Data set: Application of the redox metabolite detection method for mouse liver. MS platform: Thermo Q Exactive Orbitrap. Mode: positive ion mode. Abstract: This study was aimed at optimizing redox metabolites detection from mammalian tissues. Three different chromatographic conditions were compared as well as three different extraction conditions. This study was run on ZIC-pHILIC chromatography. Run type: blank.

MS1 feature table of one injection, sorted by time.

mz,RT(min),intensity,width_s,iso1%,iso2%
102.055,12.30,1.7e4,26,-,-
117.139,12.33,2.4e4,13,-,-
169.086,12.33,2.4e4,39,-,-
405.299,12.33,2.3e4,13,-,-
131.086,12.33,2.2e4,18,-,-
224.084,12.33,2.2e4,13,-,-
343.895,12.33,2.2e4,9,-,-
116.002,12.33,2.1e4,9,-,-
185.154,12.33,2.0e4,22,-,-
374.063,12.33,1.9e4,9,-,-
166.086,12.33,1.8e4,11,-,-
150.091,12.33,1.7e4,9,-,-
422.867,12.33,1.6e4,11,-,-
465.377,12.37,2.7e4,9,-,-
250.051,12.37,2.6e4,53,-,-
244.191,12.37,2.5e4,77,-,-
708.487,12.37,2.5e4,37,-,-
535.265,12.37,2.1e4,9,-,-
194.175,12.37,2.0e4,9,-,-
342.861,12.37,1.9e4,13,-,-
537.355,12.37,1.8e4,9,-,-
293.174,12.37,1.8e4,18,-,-
184.920,12.37,1.7e4,18,-,-
317.149,12.37,1.6e4,9,-,-
186.185,12.41,2.6e4,88,-,-
188.129,12.41,2.4e4,39,-,-
166.107,12.41,2.3e4,61,-,-
199.133,12.41,1.8e4,11,-,-
308.279,12.41,1.8e4,26,-,-
261.946,12.44,2.6e4,31,-,-
166.098,12.44,2.6e4,22,-,-
157.122,12.44,2.4e4,11,-,-
164.136,12.44,2.3e4,15,-,-
550.217,12.44,1.9e4,18,-,-
178.903,12.44,1.7e4,13,-,-
424.363,12.48,2.6e4,81,-,-
118.069,12.48,2.5e4,127,-,-
120.044,12.48,2.3e4,13,-,-
250.891,12.48,2.2e4,53,-,-
278.269,12.48,2.1e4,9,-,-
198.113,12.48,1.9e4,44,-,-
170.118,12.52,2.3e4,28,-,-
358.979,12.52,2.2e4,22,-,-
284.867,12.52,1.8e4,35,-,-
153.127,12.55,2.4e4,37,-,-
115.075,12.55,2.1e4,24,-,-
219.983,12.55,2.1e4,13,-,-
273.960,12.55,2.1e4,20,-,-
224.084,12.55,1.8e4,13,-,-
193.122,12.55,1.5e4,9,-,-
123.080,12.59,2.0e4,20,-,-
533.387,12.59,1.9e4,15,-,-
189.149,12.59,1.9e4,28,-,-
164.128,12.59,1.8e4,13,-,-
274.994,12.62,2.4e4,20,-,-
131.086,12.62,2.3e4,20,-,-
305.268,12.62,2.3e4,26,-,-
116.071,12.62,2.2e4,9,-,-
223.096,12.62,2.1e4,11,-,-
138.055,12.62,2.1e4,39,-,-
182.024,12.62,1.8e4,11,-,-
400.305,12.62,1.8e4,13,-,-
156.991,12.62,1.7e4,15,-,-
200.201,12.62,1.6e4,9,-,-
520.435,12.62,1.5e4,9,-,-
164.107,12.62,1.4e4,9,-,-
230.139,12.66,2.6e4,15,-,-
685.201,12.66,2.6e4,26,-,-
588.446,12.66,2.5e4,11,-,-
74.060,12.66,2.5e4,26,-,-
417.039,12.66,2.2e4,18,-,-
277.179,12.66,2.2e4,31,-,-
230.175,12.66,1.7e4,13,-,-
156.077,12.66,1.7e4,11,-,-
380.336,12.70,2.6e4,9,-,-
304.299,12.70,2.5e4,46,-,-
332.005,12.70,2.4e4,46,-,-
251.046,12.70,2.1e4,22,-,-
116.002,12.70,2.0e4,13,-,-
160.181,12.70,2.0e4,13,-,-
116.016,12.70,1.6e4,9,-,-
185.154,12.73,2.5e4,20,-,-
308.279,12.73,2.3e4,18,-,-
222.112,12.73,2.3e4,11,-,-
154.086,12.73,2.3e4,61,-,-
759.220,12.73,2.0e4,26,-,-
109.101,12.73,1.9e4,22,-,-
400.254,12.73,1.8e4,13,-,-
194.154,12.73,1.8e4,9,-,-
121.101,12.73,1.7e4,13,-,-
472.339,12.77,2.0e4,11,-,-
102.055,12.77,2.0e4,13,-,-
217.107,12.77,1.6e4,13,-,-
155.118,12.81,2.7e4,28,-,-
180.159,12.81,2.5e4,48,-,-
304.899,12.81,2.4e4,11,-,-
362.211,12.81,1.9e4,20,-,-
202.069,12.84,2.2e4,11,-,-
437.345,12.84,2.1e4,28,-,-
118.068,12.84,2.1e4,20,-,-
75.094,12.84,1.5e4,11,-,-
172.141,12.84,1.5e4,18,-,-
197.154,12.88,2.3e4,42,-,-
238.180,12.92,2.6e4,81,-,-
225.196,12.92,2.4e4,37,-,-
170.925,12.92,2.4e4,48,-,-
425.287,12.92,2.3e4,28,-,-
158.118,12.92,2.1e4,33,-,-
292.908,12.92,1.9e4,15,-,-
309.227,12.92,1.7e4,18,-,-
212.164,12.92,1.6e4,9,-,-
118.065,12.92,1.5e4,9,-,-
166.064,12.95,2.7e4,20,-,-
166.098,12.95,2.3e4,13,-,-
244.190,12.95,2.2e4,9,-,-
174.112,12.95,2.2e4,13,-,-
172.097,12.95,2.0e4,18,-,-
156.991,12.95,1.7e4,11,-,-
120.024,12.95,1.6e4,13,-,-
143.082,12.99,2.3e4,15,-,-
414.850,12.99,2.0e4,13,-,-
237.169,12.99,1.9e4,18,-,-
116.002,12.99,1.9e4,18,-,-
394.352,13.03,2.5e4,37,-,-
250.891,13.03,2.3e4,20,-,-
302.869,13.03,2.1e4,15,-,-
123.080,13.03,2.0e4,20,-,-
111.055,13.03,1.6e4,11,-,-
358.980,13.06,2.7e4,13,-,-
488.300,13.06,2.5e4,26,-,-
445.119,13.06,2.5e4,50,-,-
408.272,13.06,2.3e4,35,-,-
198.113,13.06,2.3e4,15,-,-
374.063,13.06,2.1e4,26,-,-
115.075,13.06,1.8e4,9,-,-
144.102,13.06,1.7e4,13,-,-
224.084,13.10,1.9e4,20,-,-
187.097,13.10,1.6e4,11,-,-
116.071,13.14,2.5e4,15,-,-
257.967,13.14,2.3e4,13,-,-
223.064,13.14,2.1e4,31,-,-
362.211,13.14,2.0e4,9,-,-
612.181,13.17,2.4e4,35,-,-
217.107,13.17,2.0e4,18,-,-
448.349,13.17,2.0e4,13,-,-
194.175,13.17,1.8e4,11,-,-
230.139,13.21,2.6e4,31,-,-
125.037,13.21,2.5e4,18,-,-
157.086,13.21,2.3e4,35,-,-
512.415,13.21,2.3e4,20,-,-
124.041,13.21,2.3e4,59,-,-
280.105,13.21,2.2e4,20,-,-
251.070,13.21,2.0e4,20,-,-
277.923,13.21,1.9e4,11,-,-
153.127,13.21,1.9e4,15,-,-
187.133,13.21,1.9e4,9,-,-
405.299,13.21,1.7e4,37,-,-
366.875,13.21,1.6e4,11,-,-
468.389,13.21,1.6e4,15,-,-
124.076,13.21,1.4e4,11,-,-
261.946,13.25,2.7e4,44,-,-
171.959,13.25,2.4e4,22,-,-
236.113,13.25,2.4e4,33,-,-
157.028,13.25,2.3e4,15,-,-
223.096,13.25,1.7e4,9,-,-
160.181,13.25,1.5e4,9,-,-
225.196,13.28,2.7e4,39,-,-
188.129,13.28,2.3e4,39,-,-
177.112,13.28,1.9e4,9,-,-
195.088,13.28,1.6e4,9,-,-
72.081,13.28,1.5e4,9,-,-
140.972,13.28,1.3e4,9,-,-
138.055,13.32,2.4e4,33,-,-
344.892,13.32,2.2e4,20,-,-
280.983,13.32,2.0e4,26,-,-
233.968,13.32,2.0e4,20,-,-
126.091,13.32,1.9e4,24,-,-
343.895,13.32,1.9e4,13,-,-
115.075,13.32,1.7e4,13,-,-
221.138,13.32,1.6e4,9,-,-
74.060,13.35,2.5e4,24,-,-
251.047,13.35,2.3e4,24,-,-
169.086,13.35,2.0e4,15,-,-
179.128,13.35,1.7e4,9,-,-
122.060,13.39,2.4e4,55,-,-
172.141,13.39,1.8e4,11,-,-
240.096,13.39,1.3e4,9,-,-
322.910,13.43,2.7e4,26,-,-
116.002,13.43,2.5e4,22,-,-
304.899,13.43,2.3e4,13,-,-
172.097,13.43,2.3e4,28,-,-
166.098,13.43,2.1e4,33,-,-
220.199,13.43,2.0e4,15,-,-
437.345,13.43,1.8e4,13,-,-
182.009,13.43,1.6e4,13,-,-
117.102,13.46,2.4e4,20,-,-
435.300,13.46,2.4e4,26,-,-
234.149,13.46,2.4e4,13,-,-
220.178,13.46,2.1e4,15,-,-
686.200,13.46,2.0e4,13,-,-
